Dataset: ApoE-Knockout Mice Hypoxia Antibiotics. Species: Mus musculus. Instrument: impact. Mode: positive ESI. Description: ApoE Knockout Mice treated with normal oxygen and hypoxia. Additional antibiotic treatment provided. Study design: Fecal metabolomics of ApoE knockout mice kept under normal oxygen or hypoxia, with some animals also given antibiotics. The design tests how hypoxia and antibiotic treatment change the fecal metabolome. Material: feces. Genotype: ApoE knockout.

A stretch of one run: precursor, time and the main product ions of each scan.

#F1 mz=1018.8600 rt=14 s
97.030:92 126.057:93 138.056:352 139.059:71 144.067:68 145.051:261 163.062:368 168.066:358 169.069:71 186.076:99 187.083:67 204.086:999 274.094:132 308.105:97 318.121:62 325.112:172 334.138:270 366.139:341 367.144:62 368.148:68 407.166:111 432.168:61 442.128:59 528.190:90 529.195:67 537.217:141 538.221:95 852.298:61

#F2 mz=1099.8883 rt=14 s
109.057:67 126.057:262 138.057:270 144.068:68 145.052:137 163.062:195 164.070:71 168.067:379 186.074:171 187.076:55 204.088:999 222.100:71 274.093:154 290.085:84 321.138:83 366.139:575 367.141:80 388.128:67 435.199:68 442.157:65 454.926:57 471.216:144 472.222:60 528.186:219 537.216:84 658.234:81 691.240:58 982.889:55

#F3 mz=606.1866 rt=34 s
113.022:150 126.053:43 126.077:147 128.046:131 128.073:40 131.034:123 141.017:89 144.070:52 159.030:95 172.072:999 173.077:91 217.120:64 348.102:846 349.105:185 350.117:49

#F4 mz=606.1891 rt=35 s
126.078:93 128.047:181 131.033:45 138.057:57 141.021:132 144.065:47 172.072:999 173.076:84 204.087:50 217.119:112 348.103:762 349.107:118 350.113:45

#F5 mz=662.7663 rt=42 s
112.037:98 121.028:214 126.054:336 127.040:106 138.054:120 150.055:162 151.039:104 167.034:383 172.073:238 173.087:98 178.051:164 179.036:213 186.078:293 189.124:273 196.059:106 197.045:270 204.086:276 214.072:125 215.054:194 256.084:112 270.145:180 274.092:999 288.157:120 292.100:221 292.159:104 348.106:106 366.142:137 377.202:295

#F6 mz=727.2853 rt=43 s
121.029:177 126.055:157 150.054:74 167.034:243 173.092:74 179.034:136 186.076:242 189.124:79 196.060:115 197.045:252 201.123:78 204.087:395 214.070:126 215.057:121 256.083:172 272.162:84 274.092:999 275.095:236 292.103:327 300.119:225 318.129:157 366.139:97 371.189:96 399.188:247 417.198:152 495.185:101 506.243:293 507.248:83

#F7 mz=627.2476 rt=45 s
120.044:106 121.027:323 126.055:351 138.055:115 151.060:200 161.093:125 166.049:137 167.034:386 168.067:159 179.035:242 184.060:137 186.078:532 189.086:268 196.059:252 197.044:320 204.087:578 215.055:192 219.139:110 232.082:262 256.082:153 274.091:999 275.094:175 292.103:467 306.165:388 495.174:218 542.012:136 624.031:379 625.043:166

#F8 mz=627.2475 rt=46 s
121.029:193 126.056:318 138.057:249 144.067:345 150.055:126 151.062:230 161.091:166 167.033:513 168.068:111 178.051:117 179.033:164 184.061:112 186.077:403 189.088:272 196.060:245 197.045:265 204.085:601 214.073:142 232.082:138 238.068:120 256.081:134 274.093:999 275.095:262 288.158:138 292.105:213 306.162:221 495.181:119 624.028:279

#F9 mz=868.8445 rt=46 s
121.027:82 167.035:200 172.063:60 179.034:89 186.078:92 196.060:67 197.045:245 199.110:60 204.088:235 215.057:61 217.118:95 256.082:165 274.092:999 275.095:124 292.102:363 318.163:58 369.178:77 385.172:80 495.179:112 537.232:78 555.238:192 556.244:84 573.251:199 574.255:109 603.297:143 622.024:63 789.357:333 790.366:137

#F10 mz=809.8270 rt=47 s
86.097:90 120.079:69 126.061:86 127.043:77 138.057:86 144.068:94 154.048:58 166.083:56 167.034:190 168.067:78 186.074:100 196.065:59 197.048:92 204.088:403 215.057:56 215.141:74 274.089:214 292.077:63 292.098:117 348.103:76 366.142:64 415.129:58 495.176:73 506.246:85 621.867:58 622.027:999 623.030:150 624.017:65

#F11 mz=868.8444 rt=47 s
121.027:62 126.055:128 138.056:60 144.068:87 167.034:199 179.033:135 186.075:77 196.059:83 197.045:182 199.109:78 204.087:198 214.070:60 215.056:84 217.121:195 256.080:91 274.093:999 275.094:125 292.101:300 318.167:86 369.177:76 387.189:76 537.229:82 555.242:199 573.250:211 603.299:121 622.030:102 789.358:282 790.362:125

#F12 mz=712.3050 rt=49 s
112.042:108 121.028:168 126.054:142 138.056:179 150.055:78 154.052:114 167.035:376 172.062:87 175.117:117 178.047:91 179.034:223 186.075:144 196.061:154 197.044:193 204.086:162 214.072:150 215.056:118 238.075:100 256.082:175 259.142:171 274.092:999 275.096:167 292.103:266 293.104:89 476.282:351 477.286:183 679.361:820 680.364:278

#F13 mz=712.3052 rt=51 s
121.029:200 126.055:77 138.056:72 144.066:62 151.039:71 166.050:98 167.034:372 172.060:72 175.118:68 179.035:142 186.077:167 196.061:113 197.044:269 204.088:193 214.072:128 215.055:136 232.082:76 238.072:73 256.080:196 259.140:117 274.091:999 275.095:142 292.102:250 476.281:600 477.285:172 679.361:812 680.362:235 681.368:86

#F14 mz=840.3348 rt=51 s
121.028:119 126.056:110 138.054:65 151.037:73 167.034:197 168.065:66 179.032:66 185.044:72 196.065:75 197.045:248 204.088:175 214.072:60 215.055:78 215.141:67 217.119:217 219.133:90 232.081:83 256.083:134 274.092:999 275.091:106 292.102:202 366.135:78 369.180:69 480.208:148 498.219:130 516.228:151 732.341:341 733.325:92

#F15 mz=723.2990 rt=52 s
121.029:177 126.054:210 138.056:226 144.065:212 167.033:326 168.064:208 171.113:226 186.076:210 196.061:151 197.045:349 199.109:206 204.088:314 214.069:202 215.058:177 217.117:353 256.085:153 268.132:186 274.093:999 275.098:185 292.103:176 318.167:172 369.174:261 387.186:183 555.240:336 573.254:360 574.252:140 603.295:260 604.300:150

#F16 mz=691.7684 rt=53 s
121.028:205 126.056:131 138.053:90 151.039:139 154.048:100 167.034:380 168.066:114 179.034:181 186.076:193 196.060:104 197.046:233 204.086:327 214.070:131 215.055:157 217.118:134 219.134:292 232.082:121 256.081:90 274.092:999 275.095:213 292.102:332 366.141:87 371.191:100 399.186:125 417.195:86 435.208:231 436.213:86 495.180:105

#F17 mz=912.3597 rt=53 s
138.056:44 144.065:43 167.033:118 168.069:48 172.061:62 179.033:89 186.078:101 196.061:70 197.045:135 204.088:113 214.074:54 215.055:82 217.122:84 232.081:53 256.082:98 274.092:999 275.098:120 292.101:317 293.105:47 387.184:52 495.180:44 624.261:54 642.272:78 660.282:253 661.285:89 876.390:167 877.388:135 878.392:44

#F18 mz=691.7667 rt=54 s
121.028:157 126.055:242 138.055:88 144.067:87 154.048:87 167.034:228 178.049:84 179.035:75 186.077:214 197.045:287 201.124:196 204.087:316 214.071:117 215.054:142 217.117:117 219.134:190 226.070:89 232.082:101 238.068:76 256.082:142 274.093:999 275.096:146 292.103:317 300.119:103 381.179:75 399.189:97 417.197:73 435.207:196

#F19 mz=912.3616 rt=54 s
121.030:75 126.054:54 138.057:58 167.035:160 168.065:53 179.036:74 186.078:114 197.045:189 204.087:172 215.055:89 217.117:100 256.081:130 268.126:53 274.092:999 275.096:143 292.103:326 293.105:66 366.139:61 369.171:47 603.299:60 604.297:56 624.263:73 642.270:105 643.273:66 660.283:240 661.285:54 876.390:324 877.397:208

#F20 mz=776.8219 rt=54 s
121.028:125 126.055:180 138.057:82 151.039:71 167.035:283 172.063:79 179.034:84 186.076:120 189.124:70 196.061:121 197.045:337 201.125:142 204.089:208 205.088:121 215.057:115 229.119:110 232.081:63 256.079:117 270.143:99 274.092:999 275.096:273 292.102:316 399.184:199 498.251:194 499.262:68 516.262:203 605.314:286 606.313:95

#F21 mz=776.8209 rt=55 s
121.029:109 126.056:80 138.056:94 167.034:335 168.064:91 179.032:97 186.076:104 196.059:77 197.044:301 201.124:126 204.088:199 215.054:82 229.119:188 232.082:81 256.082:142 274.092:999 275.093:167 288.154:78 292.102:211 366.140:87 377.204:97 399.186:149 417.198:174 498.254:129 516.267:179 517.271:82 605.312:280 606.315:96

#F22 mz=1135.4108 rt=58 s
121.029:67 126.056:71 138.055:314 144.066:83 167.035:228 168.066:336 186.076:179 197.044:165 204.087:685 205.091:172 214.073:53 256.082:96 274.092:999 275.096:162 292.102:470 293.110:86 294.105:50 366.139:762 367.143:154 454.159:72 528.191:126 529.204:60 657.229:212 658.241:50 690.240:59 857.315:120 874.346:49 1077.415:67

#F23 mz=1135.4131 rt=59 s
121.027:64 126.055:82 138.055:219 144.061:55 167.033:89 168.035:55 168.067:390 179.032:92 186.077:141 196.062:55 197.045:117 204.087:855 205.091:101 256.085:70 274.092:999 275.095:103 292.103:447 293.107:61 366.139:474 367.142:141 495.191:60 528.193:134 605.308:64 657.232:169 658.233:60 874.344:72 1077.424:95 1078.413:58

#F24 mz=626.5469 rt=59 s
121.027:118 138.054:110 142.053:61 167.032:86 168.061:60 179.036:61 185.045:58 186.073:110 187.078:69 204.084:80 215.060:74 247.935:73 274.090:129 331.960:68 372.962:58 395.957:66 415.988:64 455.990:65 456.993:74 478.987:132 482.097:65 539.998:78 541.004:105 542.005:122 622.026:70 623.032:999 624.032:962 625.040:109

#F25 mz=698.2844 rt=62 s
121.028:99 126.055:113 150.055:78 151.039:69 167.034:227 172.061:112 178.050:88 182.044:109 186.075:74 187.144:147 197.045:318 204.087:365 215.055:72 216.099:89 217.081:112 232.080:114 234.111:372 238.069:81 256.076:170 274.092:999 275.093:118 292.102:350 293.105:81 366.138:117 435.200:89 448.237:142 495.184:124 658.246:83

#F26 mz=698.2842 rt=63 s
121.028:130 126.055:197 138.054:117 151.041:92 166.052:75 167.033:283 179.033:145 186.075:160 187.145:195 196.061:90 197.044:389 204.086:195 214.070:127 215.140:77 216.099:132 217.084:151 232.080:79 234.109:365 256.083:89 274.092:999 275.094:84 292.101:214 329.185:152 366.140:161 367.146:78 448.239:200 495.177:113 622.027:76

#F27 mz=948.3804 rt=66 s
96.046:78 123.043:97 126.056:230 138.057:109 167.032:274 168.043:98 168.069:106 172.064:84 179.029:73 182.051:103 185.054:86 186.076:117 187.078:70 204.089:457 205.090:98 217.119:92 232.083:84 256.081:185 274.092:999 275.097:133 276.096:84 292.102:276 603.289:94 604.281:75 695.301:82 713.302:103 731.316:206 732.320:109

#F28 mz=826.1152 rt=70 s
188.071:606 189.073:67 205.097:97 622.029:999 623.031:124

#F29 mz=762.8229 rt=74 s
121.026:146 126.056:268 131.056:117 138.055:281 151.035:120 167.033:317 168.065:258 179.034:513 186.072:143 189.084:148 196.061:237 197.043:328 204.087:312 214.073:195 215.055:242 242.118:151 256.085:265 274.093:999 275.101:122 292.103:541 366.129:154 372.200:120 389.196:289 442.229:138 460.237:156 461.243:130 577.319:507 578.316:252

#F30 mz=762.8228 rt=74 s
126.055:148 138.053:176 167.035:467 173.095:124 179.033:146 186.073:143 189.084:163 197.047:351 201.126:158 204.086:304 214.073:126 229.114:146 242.119:198 256.081:218 274.091:999 275.095:225 290.172:146 292.100:443 316.099:131 359.209:171 361.169:146 366.135:129 371.189:166 389.199:148 460.241:252 469.669:141 577.320:349 578.319:195

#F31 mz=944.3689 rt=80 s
121.028:88 126.055:116 167.034:198 168.067:98 172.059:84 186.077:78 196.061:135 197.046:169 203.100:159 204.085:183 214.068:89 215.056:84 274.092:999 275.095:123 276.093:143 292.104:257 324.134:213 366.132:109 368.130:174 369.135:82 495.177:105 577.323:142 719.300:109 737.251:92 737.307:230 738.315:94 939.400:113 940.417:91

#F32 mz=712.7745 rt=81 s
121.030:260 130.046:173 138.058:367 154.055:168 167.032:244 179.032:477 182.047:291 186.078:459 196.061:147 197.045:501 204.088:304 205.092:165 214.073:359 219.135:370 238.075:163 274.092:952 275.098:147 282.110:147 292.106:265 300.120:307 316.101:999 317.106:199 324.139:246 334.117:173 335.172:170 381.179:199 417.195:152 435.206:488

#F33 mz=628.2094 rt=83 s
106.065:389 130.068:166 134.061:161 138.054:156 147.090:327 151.086:327 158.059:158 160.043:654 161.045:166 174.057:493 175.087:685 188.072:158 189.069:724 191.082:239 192.062:166 197.049:171 204.087:176 261.104:332 274.092:156 279.115:363 292.101:179 307.111:916 308.113:176 309.101:192 324.136:999 325.138:280 368.129:161 625.037:202

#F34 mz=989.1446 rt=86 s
106.065:44 138.055:45 147.092:42 151.085:99 152.089:60 160.043:126 168.068:45 174.059:127 175.086:124 189.071:76 191.083:170 192.066:119 192.087:58 209.091:67 256.089:45 261.106:48 278.135:50 279.116:119 289.099:47 307.110:579 308.115:121 324.137:999 325.140:270 326.135:83 351.104:76 368.126:326 369.131:94 622.035:47

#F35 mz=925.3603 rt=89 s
106.067:98 126.055:106 128.054:88 147.093:84 157.077:87 160.041:199 174.058:213 175.087:169 191.085:173 204.058:84 204.087:312 229.121:111 261.078:121 274.092:379 279.115:131 292.101:271 306.172:116 307.113:413 324.136:999 325.141:244 326.138:102 368.124:348 399.188:95 495.181:230 534.272:383 535.272:155 737.354:95 738.367:99

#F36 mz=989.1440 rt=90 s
106.066:94 147.093:53 151.087:95 160.043:98 174.058:116 175.086:148 189.071:64 191.084:108 204.092:52 209.093:65 261.106:40 262.093:61 279.117:112 306.126:58 307.112:536 308.113:137 324.137:999 325.140:168 326.135:92 368.127:281 369.127:73

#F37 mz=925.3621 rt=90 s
130.068:67 160.041:82 174.057:150 175.088:143 186.075:129 189.072:78 189.087:82 191.083:71 204.088:284 209.093:85 274.092:412 278.129:67 279.114:175 292.102:211 306.164:122 307.110:353 308.112:82 316.149:75 324.137:999 325.140:247 366.140:82 368.125:159 369.132:108 495.180:129 516.267:66 534.276:364 535.283:161 737.353:82

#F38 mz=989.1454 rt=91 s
106.065:114 151.086:109 160.043:103 174.059:128 175.087:164 189.071:68 191.083:126 192.067:50 209.094:42 261.105:83 279.116:150 306.127:59 307.110:393 308.112:78 324.138:999 325.140:205 368.127:234 369.127:50

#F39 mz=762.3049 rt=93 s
121.028:218 138.055:170 167.034:395 168.065:231 179.033:246 182.042:160 186.078:253 197.045:136 201.122:235 204.087:185 214.076:136 229.118:282 232.084:212 256.078:173 274.091:999 275.098:153 292.102:344 306.165:140 316.102:221 334.110:130 388.157:562 388.657:219 399.185:137 469.179:677 469.680:248 534.271:521 578.298:127 615.229:127

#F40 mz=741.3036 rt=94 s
121.028:116 126.055:109 151.039:70 167.034:271 179.034:119 186.077:146 189.088:191 196.061:93 197.045:286 201.124:64 204.087:204 214.072:97 215.055:101 219.135:67 229.119:188 232.081:76 256.082:125 274.092:999 275.095:120 288.155:59 292.103:282 306.165:171 316.151:86 399.186:128 417.197:90 516.266:55 534.276:408 535.278:120

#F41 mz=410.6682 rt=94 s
84.081:210 106.065:311 114.037:673 115.042:281 120.082:210 128.070:478 130.086:177 147.076:162 160.043:999 173.072:205 174.060:354 180.104:250 186.074:177 201.066:299 203.102:167 213.071:220 213.124:516 225.123:716 226.131:218 228.124:190 231.099:182 244.129:182 259.075:187 273.112:197 273.142:374 274.148:172 294.142:235 333.089:170

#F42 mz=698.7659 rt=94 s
121.029:108 126.054:120 151.040:78 166.049:144 167.035:252 179.035:123 185.094:98 186.076:166 196.060:117 197.044:296 203.105:77 204.087:321 215.053:107 219.133:103 228.135:102 232.081:110 238.070:78 247.112:157 256.080:81 274.092:999 275.093:106 292.105:246 316.134:105 334.141:80 366.140:61 446.261:83 447.264:66 449.204:165

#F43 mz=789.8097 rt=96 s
121.027:102 126.055:178 138.057:128 167.034:380 168.066:109 179.034:144 182.044:69 184.059:71 186.078:115 196.058:114 197.045:268 198.050:91 204.088:143 214.072:156 227.104:265 232.084:79 256.082:136 274.091:999 275.096:198 292.102:346 314.133:89 344.182:720 345.184:128 366.138:69 431.214:131 514.213:84 631.291:369 632.295:176

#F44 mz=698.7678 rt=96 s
121.028:136 126.054:110 151.040:91 166.049:75 167.034:281 178.051:88 179.035:156 185.092:108 186.075:185 196.061:132 197.045:315 203.103:106 204.088:323 215.055:109 216.098:75 219.133:117 228.134:109 232.083:124 247.112:87 256.083:147 274.092:999 275.096:244 292.102:314 316.133:124 366.141:108 446.262:186 449.208:90 495.178:79

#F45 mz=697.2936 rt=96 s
121.029:209 126.055:137 138.057:90 151.039:130 167.033:223 179.033:167 185.092:95 186.077:187 196.061:124 197.045:260 201.123:80 204.086:332 215.056:150 219.134:119 228.136:122 232.085:116 247.110:178 256.080:190 274.092:999 275.095:199 292.102:361 315.168:79 316.135:138 366.139:110 428.249:106 429.233:101 446.258:235 449.205:86

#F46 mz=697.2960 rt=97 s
121.029:121 126.055:132 138.056:53 151.039:57 166.048:53 167.034:251 178.048:56 179.034:169 185.092:99 186.077:140 196.061:96 197.046:230 204.087:132 214.072:96 215.054:74 219.133:73 228.134:90 232.083:71 247.112:126 256.079:93 274.092:999 275.095:84 292.102:223 316.133:181 366.139:68 428.251:80 446.258:106 449.206:142

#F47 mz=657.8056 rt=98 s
101.070:200 121.027:364 126.055:245 138.054:309 144.067:245 167.034:542 168.066:191 179.035:199 186.077:501 187.144:170 196.061:175 197.045:519 204.087:289 212.103:189 214.073:201 215.057:182 215.139:913 230.114:513 256.080:198 274.092:999 292.102:206 316.185:302 325.187:294 343.196:176 426.232:307 444.244:758 445.248:203 640.366:202

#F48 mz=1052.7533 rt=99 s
121.028:57 126.055:64 138.055:105 144.065:79 167.035:176 168.065:42 179.035:67 186.077:172 197.046:132 204.087:431 214.073:46 215.056:68 256.082:80 274.092:999 275.096:180 292.103:450 293.107:98 324.138:44 366.140:117 495.181:102 530.278:55 657.231:77

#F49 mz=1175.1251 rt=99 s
106.065:94 126.056:152 138.053:187 144.062:214 151.039:100 167.033:92 168.067:288 174.059:108 179.035:116 186.075:318 197.046:96 204.087:686 215.058:115 274.092:999 275.092:88 279.117:85 292.103:680 293.104:91 307.112:380 324.138:526 325.141:161 326.134:94 366.138:333 367.143:126 368.127:369 370.136:115 495.181:237 657.231:118

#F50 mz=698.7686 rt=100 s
121.028:183 126.056:146 138.055:88 151.039:79 167.034:305 168.066:89 179.035:115 185.092:82 186.077:154 196.062:94 197.045:255 203.103:110 204.087:277 214.072:130 215.056:118 219.136:88 228.134:78 232.082:88 247.111:197 256.082:147 274.092:999 275.095:112 292.103:308 316.133:172 334.142:94 366.139:98 446.263:100 449.206:220

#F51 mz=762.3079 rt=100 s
121.028:190 126.056:146 144.067:94 167.035:281 168.065:108 179.034:377 182.044:157 186.078:260 189.087:247 196.061:116 197.046:271 201.123:112 204.088:265 214.073:122 217.117:101 219.134:114 229.119:224 256.083:180 274.092:999 275.094:164 292.103:248 306.165:260 316.102:467 334.112:227 399.187:171 534.276:485 535.276:157 537.193:164
